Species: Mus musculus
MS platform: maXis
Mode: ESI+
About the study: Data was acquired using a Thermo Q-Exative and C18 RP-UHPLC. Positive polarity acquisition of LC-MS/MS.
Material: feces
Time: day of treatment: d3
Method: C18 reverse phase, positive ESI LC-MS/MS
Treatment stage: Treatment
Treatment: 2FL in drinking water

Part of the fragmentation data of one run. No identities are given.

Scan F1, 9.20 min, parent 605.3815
605.3785 100
519.3241 7
133.0816 6
391.2228 6
421.2276 6
117.0858 6
447.2757 6
389.2378 5
99.0796 5
479.2618 5
175.1282 5
345.6943 4
377.2056 4
602.6954 4
283.1648 4
603.0220 4
365.7136 4
434.2446 4

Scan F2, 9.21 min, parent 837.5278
837.5285 100
447.2756 3
99.0772 3
809.0308 3
802.0316 2
790.8144 2
791.1463 2
175.1237 2
103.0366 2
505.3174 2
389.2373 2
791.8247 2
583.3662 2
273.1579 2
409.2474 2
375.1822 2
380.2354 2
835.5206 2

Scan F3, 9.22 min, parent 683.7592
683.7589 100
133.0850 3
681.4140 3
305.1414 3
233.1631 3
681.0782 3
680.7402 2
333.1773 2
505.3308 2
117.0869 2
477.2817 2
347.1947 2
623.3806 2
342.1988 2
540.2893 2
468.2752 2
599.3690 2
629.0801 2

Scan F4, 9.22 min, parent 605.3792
605.3785 100
461.7703 4
177.1033 3
461.2777 3
563.3524 3
375.2202 3
389.2361 3
117.0874 3
479.2668 3
331.1985 3
490.2942 2
505.3117 2
493.2800 2
603.3749 2
447.2746 2
374.2127 2
186.1160 2
255.1461 2

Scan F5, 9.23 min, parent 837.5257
837.5264 100
791.4939 3
179.0952 3
117.0870 3
791.1594 3
433.2241 3
371.2238 2
583.3743 2
186.1129 2
409.2572 2
447.2742 2
791.8454 2
781.4507 2
802.0240 2
505.3167 2
835.1702 2
103.0356 2
790.9487 2

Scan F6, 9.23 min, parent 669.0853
669.0839 100
667.3842 5
666.3922 4
666.0570 4
623.3797 3
175.1276 3
117.0882 3
592.3478 3
447.2561 3
637.3881 2
593.3649 2
652.4141 2
255.1485 2
665.7536 2
410.2420 2
89.0549 2
360.1811 2
347.1905 2

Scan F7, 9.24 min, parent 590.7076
590.7034 100
588.1085 14
389.2343 11
588.3541 9
493.2851 8
587.8546 7
313.1866 6
447.2751 6
588.8575 6
565.3348 5
197.1068 5
449.2552 5
391.2215 5
343.1985 4
233.1751 4
452.2481 4
505.3135 4
117.0854 4

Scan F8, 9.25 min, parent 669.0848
669.0841 100
87.0430 4
666.3977 4
177.1058 4
447.2723 2
666.0648 2
667.3887 2
175.1243 2
405.2307 2
133.0809 2
99.0788 2
117.0867 2
453.2738 2
446.2604 2
381.2190 2
461.2691 2
433.2558 2
377.2041 2

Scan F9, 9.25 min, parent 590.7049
590.7019 100
588.8536 7
587.8593 6
588.3580 6
389.2368 6
333.1740 4
313.1827 4
377.1931 3
157.1195 3
387.2245 3
588.6114 3
117.0894 3
380.2281 3
410.2475 3
505.3110 3
551.3265 3
575.3527 3
347.1848 3

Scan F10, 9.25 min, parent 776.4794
776.4788 100
117.0864 6
186.1190 6
393.1871 5
115.0709 5
579.3661 5
607.3826 5
505.3156 5
563.3543 5
447.2709 5
773.4628 4
173.0890 4
175.1256 4
317.1723 4
177.1037 4
491.3016 4
549.3329 4
476.2764 4

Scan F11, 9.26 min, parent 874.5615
874.5596 100
507.2920 3
115.0733 3
117.0878 3
175.1260 3
186.1194 2
89.0564 2
391.2145 2
447.2768 2
405.2268 2
621.3875 2
855.5326 2
505.3172 2
871.5111 2
565.3277 2
761.8008 2
331.1939 2
797.4948 1

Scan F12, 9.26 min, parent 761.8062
761.8057 100
758.4933 86
757.9930 72
758.9939 35
759.4996 16
757.4929 9
759.9964 7
117.0856 4
758.7686 4
407.2087 3
563.3391 3
115.0710 3
549.3150 3
177.1053 3
728.9689 3
89.0579 3

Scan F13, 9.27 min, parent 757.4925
757.4928 100
389.2342 2
505.3156 1
621.3995 1
563.3575 1
447.2741 1
215.1380 1
313.1877 1
737.4767 1
117.0879 1
175.1259 1
144.0718 1
679.4365 1
233.1671 1
157.1183 1
506.3236 1
331.1967 1
186.1180 1

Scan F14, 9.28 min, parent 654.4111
654.4095 100
651.7199 6
652.0519 6
117.0865 4
393.1956 4
177.1051 3
651.3843 3
490.2998 3
447.2764 3
347.1883 3
419.2498 3
477.2808 3
629.3799 3
363.1920 3
537.2712 3
410.7457 3
371.2242 2
565.3396 2

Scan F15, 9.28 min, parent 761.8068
757.9930 100
758.4943 96
761.8045 81
758.9951 40
759.4963 20
757.4907 7
714.7593 3

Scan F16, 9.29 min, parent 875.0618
875.0635 100
873.5380 9
186.1176 4
621.3987 4
157.1178 3
855.5369 3
175.1270 3
797.4907 2
447.2767 2
854.5270 2
117.0859 2
177.1068 2
360.7385 2
784.4658 2
872.4974 2
681.4207 2
873.4619 2
87.0413 2

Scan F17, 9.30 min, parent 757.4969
757.4977 100
732.4541 2
505.3182 2
447.2800 1
563.3589 1
389.2390 1
732.1219 1
117.0879 1
732.7909 1
622.4050 1
564.3561 1
166.0832 1
233.1672 1
737.4858 1
175.1295 1
621.3979 1
273.1656 1
313.1857 1

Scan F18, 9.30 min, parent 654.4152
654.4128 100
389.2348 4
115.0718 3
651.7274 3
175.1251 2
505.3139 2
593.3647 2
651.3859 2
447.2768 2
133.0839 2
424.2512 2
331.2007 2
563.3545 2
403.2363 2
451.2386 1
432.2581 1
581.3420 1
523.2929 1

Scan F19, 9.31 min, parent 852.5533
852.5554 100
463.2715 2
811.5222 2
579.3566 2
795.8535 2
795.5349 2
849.1955 1
521.3069 1
695.4322 1
244.1594 1
447.2791 1
753.4769 1
637.3964 1
117.0888 1
389.2386 1
215.1379 1
505.3238 1
375.1806 1

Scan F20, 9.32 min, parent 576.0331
576.0321 100
388.2277 8
505.3205 8
117.0870 7
331.1943 6
389.2394 5
99.0774 4
563.3544 4
409.2525 4
437.1782 4
313.1891 4
475.7905 4
391.2224 4
273.1494 4
503.3165 4
402.2166 4
541.2175 3
573.3674 3

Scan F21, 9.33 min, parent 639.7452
639.7441 100
637.1725 4
447.2838 3
637.0583 3
497.3046 3
433.2789 3
636.9167 2
637.4131 2
313.1941 2
636.1508 2
366.2246 2
454.2773 2
186.1213 2
117.0885 2
505.3491 2
636.7432 2
133.0844 2
482.3076 2

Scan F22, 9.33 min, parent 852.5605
852.5620 100
521.3115 3
637.3969 3
175.1300 3
389.2404 2
273.1835 2
157.1219 2
186.1202 2
505.3196 2
117.0894 2
177.1087 2
810.4904 2
579.3572 2
373.2206 2
447.2799 2
179.1118 2
563.3614 2
825.5647 2

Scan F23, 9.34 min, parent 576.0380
576.0370 100
117.0877 7
460.2618 7
447.2853 6
389.2429 6
388.2409 5
289.1603 5
446.2677 5
464.2925 5
331.1996 5
133.0825 5
506.3082 5
460.3021 5
505.3203 5
175.1300 4
518.8318 4
380.2355 4
409.2584 4

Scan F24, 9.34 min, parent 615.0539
615.0526 100
613.3804 20
361.2079 10
391.2146 10
505.3252 9
308.1800 9
374.2188 9
133.0846 8
379.2127 8
418.2457 8
405.2344 8
377.2036 7
482.2985 7
395.2537 7
446.2657 7
388.2304 7
419.2479 6
490.3032 6

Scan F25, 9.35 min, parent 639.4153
639.4149 100
447.2889 4
313.1931 4
637.4113 3
175.1280 3
505.3254 3
637.1740 3
363.1943 3
197.1110 3
331.2027 3
637.6803 2
581.3431 2
389.2448 2
371.2305 2
377.2098 2
305.1516 2
636.9073 2
433.2667 2

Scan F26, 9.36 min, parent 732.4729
732.4716 100
117.0899 3
151.0791 2
729.4882 2
175.1291 2
729.4495 2
99.0799 2
133.0839 2
513.3141 2
381.7386 2
541.3185 2
730.4424 2
144.0787 2
666.4285 2
177.1098 2
483.3015 2
730.0103 2
717.4383 2

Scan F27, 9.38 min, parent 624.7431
624.7429 100
622.0245 49
623.0272 11
540.0037 7
117.0905 6
447.2886 5
558.0117 4
115.0740 4
505.3300 3
389.2481 3
371.2381 3
621.4143 3
541.0067 3
548.3500 2
489.3111 2
479.2767 2
433.2336 2
391.2257 2

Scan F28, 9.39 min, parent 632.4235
447.2889 100
367.2184 96
454.2727 63
117.0907 61
610.4003 58
305.1514 53
629.7338 51
380.2361 48
389.2487 48
144.0768 45
563.3669 45
610.7288 45
313.1939 43
505.3310 42
621.4180 42
630.3961 42
363.1939 40
338.1966 40

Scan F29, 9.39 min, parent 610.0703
610.0657 100
117.0894 4
377.2109 4
591.6299 4
410.2495 4
607.7193 4
389.2549 4
496.3224 4
375.2288 3
607.3907 3
108.0866 3
477.3036 3
593.3784 3
449.2767 3
447.2837 3
468.2892 3
563.3654 3
419.2476 3

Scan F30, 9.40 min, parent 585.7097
585.7098 100
566.3676 15
433.2431 10
375.2021 10
512.3220 10
389.2513 9
446.7788 9
447.2903 8
505.3301 8
582.3894 8
582.9074 8
409.7633 8
525.3199 8
432.2637 7
518.8356 7
347.1991 7
375.2372 7
331.1980 7

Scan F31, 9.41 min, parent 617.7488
319.1707 100
615.0601 99
615.3943 90
117.0892 83
389.2450 82
447.2844 79
374.2216 74
615.7238 74
377.2135 72
433.2780 65
403.2430 63
432.2617 59
505.3295 59
409.2573 57
540.0001 56
435.2494 52
445.2727 52
371.2327 47

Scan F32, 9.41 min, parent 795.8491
795.8469 100
793.5209 22
794.0236 18
447.2874 14
175.1312 9
389.2487 8
491.3140 7
665.4379 7
758.0169 6
505.3353 6
117.0898 6
433.2712 6
607.4000 5
723.4757 5
144.0766 4
233.1719 4
115.0730 4
563.3688 4

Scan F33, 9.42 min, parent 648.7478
648.7482 100
624.7424 10
625.4254 10
447.2877 7
625.0677 7
625.7423 6
629.7465 6
475.2738 6
117.0898 4
103.0380 4
87.0417 3
504.3098 3
563.3513 3
373.2506 3
534.8484 3
613.3953 3
621.4142 3
624.3740 3

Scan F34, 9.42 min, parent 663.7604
663.7586 100
661.1663 10
661.4279 8
389.2401 8
610.0749 7
639.4127 7
640.0751 7
661.6621 6
221.1387 6
352.2183 5
117.0924 5
644.4218 5
577.3771 5
490.7992 5
644.0989 5
521.3334 5
158.0915 5
380.2373 5

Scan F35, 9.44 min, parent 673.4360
673.4338 100
671.0829 5
419.2564 3
175.1320 3
671.9271 3
670.7458 3
133.0854 3
361.2130 3
117.0898 3
319.1670 2
177.1099 2
349.1711 2
505.3291 2
405.2425 2
521.3134 2
410.2449 2
449.2655 2
654.0975 2

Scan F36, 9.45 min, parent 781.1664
781.1682 100
447.2856 7
117.0888 7
621.4147 6
389.2437 6
679.4444 5
175.1289 5
505.3266 5
115.0735 4
233.1727 4
563.3655 4
144.0766 3
166.0862 3
331.2006 3
737.5018 3
680.4523 3
462.2741 3
734.7818 3

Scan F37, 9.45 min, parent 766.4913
766.4929 100
157.1194 3
175.1288 3
117.0890 3
718.1299 3
712.4542 3
108.0830 3
764.4586 2
712.7814 2
702.7981 2
133.0836 2
115.0742 2
712.1157 2
425.2548 2
593.3728 2
177.1091 2
233.1741 2
349.2600 2

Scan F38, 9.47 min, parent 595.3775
595.3759 100
389.2356 6
117.0848 5
507.2885 3
521.3050 3
563.3558 2
505.3200 2
186.1194 2
391.2127 2
448.2786 2
157.1183 2
463.2669 2
175.1235 2
333.1797 2
347.1933 2
506.3192 2
99.0745 2
447.2757 2

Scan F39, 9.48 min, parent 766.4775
766.4800 100
117.0847 5
175.1263 5
157.1174 3
763.4497 3
115.0700 2
712.4325 2
97.0603 2
706.7771 2
108.0819 2
672.4240 2
477.2897 2
133.0802 2
422.2325 2
389.2122 2
159.1397 2
491.2793 2
177.1023 2

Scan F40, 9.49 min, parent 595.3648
595.3625 100
389.2265 4
233.1592 4
447.2664 3
563.3452 3
505.3056 3
503.2905 2
331.1881 2
117.0836 2
433.2216 2
313.1800 2
99.0767 2
402.2182 2
133.0773 1
351.2024 1
347.1827 1
391.2094 1
329.1699 1

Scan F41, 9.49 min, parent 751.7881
751.7883 100
403.2227 2
703.0859 2
505.2835 2
115.0709 2
512.2999 2
462.2619 2
177.1013 2
673.4210 2
593.3453 2
396.2196 2
197.1072 2
410.2329 2
117.0853 2
391.2068 1
99.0740 1
476.2645 1
695.4315 1

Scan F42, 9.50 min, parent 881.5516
881.5507 100
157.1124 3
175.1249 2
695.4149 2
830.1570 2
264.1711 2
291.1957 2
99.0751 2
795.4943 2
447.2589 2
186.1121 2
215.1360 2
753.4456 2
751.4615 2
781.4453 2
487.2999 2
637.3731 2
879.1778 2

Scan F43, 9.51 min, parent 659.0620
659.0616 100
447.2653 3
117.0840 2
133.0766 2
233.1577 2
175.1197 2
349.1594 2
563.3393 2
389.2269 1
157.1137 1
512.7982 1
115.0667 1
653.3609 1
507.2866 1
405.2198 1
628.3708 1
477.2711 1
380.2158 1

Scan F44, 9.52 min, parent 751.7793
751.7805 100
115.0676 2
117.0830 2
99.0736 2
210.1022 2
484.7573 2
506.2701 2
549.3219 2
157.1109 2
462.2548 2
438.2580 2
703.0947 2
447.2516 2
359.1941 1
432.2459 1
166.0766 1
697.7426 1
698.0791 1

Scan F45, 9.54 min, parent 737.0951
737.0951 100
695.3990 2
99.0741 2
389.2109 2
115.0658 2
607.3483 2
175.1196 1
359.1928 1
581.2942 1
491.2356 1
418.2212 1
688.7310 1
497.2849 1
349.1527 1
417.2220 1
431.7427 1
540.2963 1
536.3050 1

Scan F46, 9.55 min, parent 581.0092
581.0085 100
579.3093 9
389.2191 6
447.2522 5
351.2007 3
420.2303 3
313.1717 3
535.2993 3
496.2910 3
429.2470 3
255.1279 3
563.3287 3
424.2378 3
505.2937 2
117.0828 2
331.1788 2
419.2313 2
506.2971 2

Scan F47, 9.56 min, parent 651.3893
629.3687 100
425.2221 73
454.7504 64
363.1708 60
389.2204 59
447.2545 59
371.2104 58
157.1095 58
117.0807 55
629.7033 52
454.2448 51
409.2386 50
396.2099 49
649.8674 48
512.2852 47
649.6985 47
175.1171 47
649.3737 44

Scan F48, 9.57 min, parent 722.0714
722.0715 100
133.0737 3
177.0936 2
719.3892 2
388.2001 2
117.0785 2
403.2000 2
719.7264 2
505.2904 2
711.3812 2
405.2071 2
115.0645 2
469.2542 2
157.1054 2
593.3195 2
175.1164 2
419.2149 1
431.2299 1

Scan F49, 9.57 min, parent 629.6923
629.6905 100
628.0922 5
627.8412 5
447.2483 2
157.0833 2
117.0794 2
391.1901 2
389.2158 2
609.3178 2
175.1138 2
108.0741 2
410.2127 2
507.2672 2
233.1507 2
388.6985 2
89.0500 2
565.2923 2
439.2310 2

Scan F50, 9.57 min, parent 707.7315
707.7313 100
117.0777 2
704.7125 2
658.6990 2
705.0459 1
133.0722 1
377.1729 1
659.3665 1
419.2141 1
479.2403 1
477.2438 1
659.0377 1
706.0668 1
435.2113 1
439.2387 1
705.7166 1
519.7800 1
359.1852 1

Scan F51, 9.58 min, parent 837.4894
837.4914 100
815.1217 3
117.0791 2
815.4533 2
814.7857 2
785.4367 2
665.3726 2
563.3226 2
723.4149 2
433.2313 2
549.3030 1
389.2080 1
496.2754 1
785.7638 1
621.3580 1
157.0876 1
607.3431 1
233.1469 1

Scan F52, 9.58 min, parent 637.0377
133.0714 100
634.3469 78
403.2102 60
432.2242 60
389.2126 58
432.7207 51
447.2466 51
374.1873 48
563.3157 47
634.6968 47
377.1803 45
621.3529 41
186.1065 41
380.2079 40
505.2869 40
313.1654 40
635.3541 40
461.2440 39

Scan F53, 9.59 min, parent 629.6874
629.6863 100
628.0847 5
627.8381 3
447.2437 3
389.2084 2
563.3226 2
621.3493 2
391.1866 2
439.2276 2
117.0781 2
331.1752 2
565.2966 1
609.3196 1
429.2408 1
468.2465 1
496.2725 1
505.2801 1
390.2112 1

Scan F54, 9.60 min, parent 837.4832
837.4842 100
785.4302 3
117.0774 2
186.1023 2
785.7634 1
389.2099 1
815.1138 1
447.2499 1
175.1132 1
433.2264 1
786.1005 1
737.4218 1
722.4005 1
491.2686 1
679.3784 1
492.2637 1
331.1750 1
815.7800 1

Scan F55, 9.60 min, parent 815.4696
815.4716 100
505.2794 2
563.3156 2
389.2083 2
175.1124 2
679.3895 2
447.2449 2
117.0787 2
186.1043 2
564.3168 1
770.7578 1
771.0939 1
796.4631 1
722.7368 1
233.1500 1
390.2133 1
157.1038 1
621.3512 1

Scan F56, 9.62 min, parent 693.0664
693.0660 100
117.0805 2
505.2859 2
435.2137 2
133.0734 2
690.4126 1
396.2071 1
690.7125 1
391.1956 1
89.0522 1
447.2492 1
690.3697 1
519.7859 1
417.2255 1
87.0333 1
419.2254 1
374.1944 1
690.0444 1

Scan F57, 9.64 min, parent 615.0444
615.0444 100
447.2680 4
563.3441 3
389.2298 2
388.2258 2
505.3064 2
117.0841 2
417.2377 2
391.2081 1
157.1152 1
504.2955 1
579.3397 1
438.2620 1
115.0703 1
175.1239 1
562.3240 1
351.7044 1
255.1407 1

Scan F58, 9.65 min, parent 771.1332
771.1329 100
177.1009 2
133.0783 2
491.2821 2
722.4384 2
768.7850 2
117.0863 2
338.6779 1
722.1116 1
681.4001 1
768.4528 1
768.1064 1
537.2941 1
255.1350 1
717.0897 1
317.1446 1
144.0697 1
404.2201 1

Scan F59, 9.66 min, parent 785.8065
785.8063 100
741.7847 8
166.0794 5
693.0858 4
133.0807 3
737.4413 3
439.7634 3
782.4367 3
419.2190 3
693.4277 3
742.1037 2
745.4595 2
476.2714 2
497.2804 2
461.7450 2
727.4415 2
708.0887 2
115.0714 2

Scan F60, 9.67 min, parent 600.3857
600.3843 100
117.0868 4
389.2386 3
419.2538 2
447.2821 2
535.3287 2
361.2117 2
331.1978 2
505.3226 2
99.0751 2
371.2282 2
521.3131 2
371.7307 2
313.1894 2
139.0666 1
337.2041 1
593.3681 1
366.2188 1
